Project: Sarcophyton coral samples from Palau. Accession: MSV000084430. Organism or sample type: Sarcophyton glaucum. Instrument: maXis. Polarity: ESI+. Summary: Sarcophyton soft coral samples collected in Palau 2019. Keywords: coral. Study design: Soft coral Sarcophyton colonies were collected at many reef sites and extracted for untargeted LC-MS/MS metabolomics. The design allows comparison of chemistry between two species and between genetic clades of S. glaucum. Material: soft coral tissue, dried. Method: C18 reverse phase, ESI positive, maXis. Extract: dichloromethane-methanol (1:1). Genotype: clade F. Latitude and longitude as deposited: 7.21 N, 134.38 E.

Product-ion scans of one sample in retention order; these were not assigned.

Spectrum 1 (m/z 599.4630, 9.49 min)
> 259.1549	2
> 319.2144	3
> 341.1981	18
> 342.2016	6
> 343.2141	14
> 344.2155	2
> 345.2258	1
> 473.3533	4
> 515.4040	27
> 516.4082	11
> 517.4077	2
> 596.4404	2
> 597.4468	26
> 599.4643	100

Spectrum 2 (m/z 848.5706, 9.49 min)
> 85.0660	11
> 113.1012	12
> 184.0501	30
> 253.2726	13
> 305.1983	41
> 309.3033	20
> 392.2355	20
> 631.5302	100
> 632.5326	45
> 663.5583	42
> 664.5596	25
> 665.5846	27
> 667.6046	67
> 668.6044	19

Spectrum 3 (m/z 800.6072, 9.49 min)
> 104.0753	21
> 132.0740	6
> 184.0506	100
> 185.0554	9
> 283.0024	5
> 797.6407	8
> 798.6419	6
> 800.6082	95

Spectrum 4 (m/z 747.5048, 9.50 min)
> 124.9705	3
> 184.0508	67
> 185.0546	6
> 359.2457	3
> 377.2267	3
> 493.2732	8
> 494.2798	4
> 495.2880	14
> 496.2987	7
> 687.4850	4
> 688.5460	3
> 745.5792	5
> 747.5054	100

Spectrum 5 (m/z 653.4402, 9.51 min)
> 276.2541	5
> 293.1748	5
> 334.3002	6
> 337.1664	56
> 338.1698	16
> 397.1904	70
> 398.1945	19
> 399.2003	4
> 514.4932	8
> 532.5055	8
> 593.4186	17
> 594.4196	8
> 650.5366	4
> 653.4386	100

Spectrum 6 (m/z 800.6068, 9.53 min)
> 104.0746	11
> 132.0739	7
> 184.0510	100
> 185.0535	12
> 283.0044	4
> 797.6325	9
> 798.6433	4
> 800.6065	76

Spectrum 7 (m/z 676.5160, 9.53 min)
> 133.0732	32
> 157.0754	33
> 159.0920	19
> 163.0491	27
> 175.0889	100
> 203.0861	84
> 211.1275	36
> 257.1376	26
> 264.2550	20
> 269.1740	67
> 297.1712	84
> 548.5319	38
> 673.5016	26
> 676.5147	40

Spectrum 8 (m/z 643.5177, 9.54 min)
> 256.2485	5
> 262.2375	69
> 263.2415	14
> 264.2530	8
> 280.2490	29
> 281.2516	6
> 500.4786	100
> 501.4828	39
> 502.4922	15
> 518.4899	96
> 519.4936	38
> 520.5038	16
> 625.5082	5
> 641.4713	5

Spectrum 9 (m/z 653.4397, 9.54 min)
> 276.2546	5
> 293.1752	6
> 334.2970	6
> 337.1661	67
> 338.1709	13
> 397.1901	84
> 398.1937	17
> 399.2048	4
> 514.4938	11
> 532.5050	12
> 593.4175	19
> 594.4205	10
> 650.5377	6
> 653.4401	100

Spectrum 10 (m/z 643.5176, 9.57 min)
> 256.2478	4
> 262.2374	71
> 263.2406	13
> 264.2528	10
> 280.2495	28
> 281.2514	6
> 387.2430	9
> 500.4786	100
> 501.4821	38
> 502.4921	18
> 518.4898	96
> 519.4944	36
> 520.5030	17
> 641.4742	4

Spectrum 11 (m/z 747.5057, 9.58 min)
> 184.0511	18
> 185.0540	1
> 239.2216	1
> 313.2644	2
> 359.2505	2
> 377.2211	1
> 491.2574	5
> 492.2633	2
> 493.2684	1
> 497.3040	15
> 498.3056	5
> 687.4856	1
> 745.5782	2
> 747.5049	100

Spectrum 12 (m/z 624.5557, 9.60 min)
> 369.1938	5
> 477.9867	5
> 540.0034	12
> 558.0154	5
> 622.0289	100
> 623.0312	18

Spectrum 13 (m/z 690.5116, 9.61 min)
> 169.9714	2
> 275.1832	2
> 325.2632	2
> 374.2940	15
> 375.2982	4
> 438.2957	33
> 439.2985	9
> 440.2972	2
> 626.5120	27
> 627.5157	12
> 628.5156	3
> 687.4854	8
> 688.4877	4
> 690.5114	100

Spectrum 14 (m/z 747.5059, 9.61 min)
> 184.0511	100
> 185.0540	12
> 353.2933	7
> 359.2478	7
> 377.2253	11
> 383.3561	5
> 491.2570	8
> 497.3087	13
> 603.5339	6
> 687.4874	7
> 690.5167	6
> 744.5910	6
> 745.5839	11
> 747.5056	83

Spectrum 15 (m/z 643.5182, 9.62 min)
> 256.2483	6
> 262.2367	65
> 263.2394	15
> 264.2537	12
> 280.2484	29
> 281.2533	4
> 500.4790	91
> 501.4824	41
> 502.4931	16
> 503.4949	4
> 518.4897	100
> 519.4955	37
> 520.5027	20
> 625.5079	4

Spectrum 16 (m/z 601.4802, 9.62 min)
> 133.0748	1
> 317.1982	2
> 326.2583	1
> 341.1978	2
> 343.2145	4
> 344.2140	2
> 345.2294	9
> 346.2339	3
> 347.2463	2
> 583.4714	2
> 598.4524	7
> 598.5170	2
> 599.4649	24
> 601.4797	100

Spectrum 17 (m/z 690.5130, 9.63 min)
> 169.9716	8
> 325.2607	15
> 364.2502	4
> 374.2946	17
> 375.2974	4
> 438.2946	39
> 439.3010	11
> 490.4547	6
> 626.5116	31
> 627.5154	13
> 628.5170	5
> 687.4837	34
> 688.4878	20
> 690.5133	100

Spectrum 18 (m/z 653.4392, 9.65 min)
> 276.2547	12
> 334.2949	9
> 337.1665	67
> 338.1667	14
> 397.1900	72
> 398.1945	14
> 399.2080	9
> 514.4921	23
> 532.5085	31
> 593.4205	27
> 594.4185	11
> 650.5375	14
> 651.5367	9
> 653.4410	100

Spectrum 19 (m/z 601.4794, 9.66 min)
> 145.0734	4
> 341.1967	4
> 342.2009	3
> 343.2126	11
> 344.2178	3
> 345.2295	12
> 346.2310	3
> 515.4065	4
> 581.4484	5
> 582.4537	2
> 583.4656	2
> 598.4518	11
> 599.4619	41
> 601.4789	100

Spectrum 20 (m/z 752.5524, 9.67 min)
> 184.0507	11
> 359.2472	9
> 361.2615	5
> 432.3010	18
> 433.3070	5
> 496.3027	21
> 497.3019	4
> 646.5387	4
> 687.4852	7
> 688.5499	27
> 689.5540	16
> 749.5229	5
> 750.5402	9
> 752.5507	100

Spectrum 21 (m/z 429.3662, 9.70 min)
> 149.0694	14
> 163.0872	23
> 165.0664	100
> 166.0699	11
> 175.0897	12
> 177.0673	20
> 191.0865	11
> 201.1052	6
> 205.1023	18
> 219.1183	9
> 233.1357	7
> 367.1790	9
> 427.2044	7
> 429.3670	15

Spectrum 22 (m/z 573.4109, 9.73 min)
> 217.1400	3
> 221.0993	3
> 277.1653	28
> 278.1713	3
> 289.1294	5
> 299.1493	6
> 315.1789	5
> 317.1586	14
> 317.1967	11
> 555.3967	5
> 556.4096	3
> 570.4447	5
> 571.4323	20
> 573.4136	100

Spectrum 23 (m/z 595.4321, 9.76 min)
> 177.1048	9
> 249.1330	9
> 277.1642	36
> 278.1684	10
> 337.1616	17
> 338.1700	14
> 339.1814	75
> 340.1862	22
> 341.1985	43
> 343.2122	26
> 533.4203	9
> 593.4106	35
> 593.5109	14
> 595.4323	100

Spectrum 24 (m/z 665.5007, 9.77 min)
> 129.9749	13
> 147.9869	100
> 397.1895	15
> 540.4703	64
> 541.4783	21
> 542.4875	34
> 543.4870	11
> 558.4854	83
> 559.4889	37
> 560.5007	32
> 561.5001	14
> 662.5009	32
> 663.5174	27
> 665.5011	89

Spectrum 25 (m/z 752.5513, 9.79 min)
> 184.0505	5
> 307.2871	4
> 359.2495	4
> 372.2774	5
> 432.3025	9
> 436.2837	4
> 496.2991	8
> 628.5185	5
> 687.4853	6
> 688.5510	32
> 689.5545	11
> 692.5298	9
> 750.5320	8
> 752.5504	100

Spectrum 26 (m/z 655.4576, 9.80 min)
> 276.2581	18
> 334.3026	14
> 339.1819	42
> 341.2025	23
> 399.2058	66
> 400.2130	24
> 403.2382	16
> 514.4930	39
> 532.5048	18
> 533.5065	14
> 595.4432	15
> 597.4510	16
> 653.4573	29
> 655.4578	100

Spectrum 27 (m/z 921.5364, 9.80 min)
> 565.1992	5
> 593.2005	7
> 625.2213	100
> 626.2251	39
> 627.2204	32
> 628.2233	14
> 642.2218	7
> 643.2345	44
> 644.2341	21
> 645.2310	13
> 646.2314	6
> 903.5247	11
> 904.5320	9
> 921.5402	12

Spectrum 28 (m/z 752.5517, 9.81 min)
> 184.0489	9
> 372.2813	7
> 432.3001	11
> 436.2781	9
> 494.2844	7
> 496.3014	18
> 628.5255	10
> 687.4885	6
> 688.5486	40
> 689.5557	14
> 692.5269	11
> 749.5281	9
> 750.5340	9
> 752.5519	100

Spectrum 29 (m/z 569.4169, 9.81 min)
> 81.0350	1
> 313.1669	3
> 313.2007	2
> 315.1801	5
> 315.2125	1
> 316.1791	1
> 317.1956	2
> 511.4050	2
> 531.3997	2
> 566.3925	1
> 566.4172	2
> 567.3946	6
> 567.4312	5
> 569.4160	100

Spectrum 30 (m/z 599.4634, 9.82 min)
> 277.1637	5
> 339.1851	5
> 340.1858	7
> 341.1991	35
> 342.2007	11
> 343.2143	23
> 344.2149	6
> 583.4653	12
> 596.4384	13
> 597.4480	100
> 599.4599	67
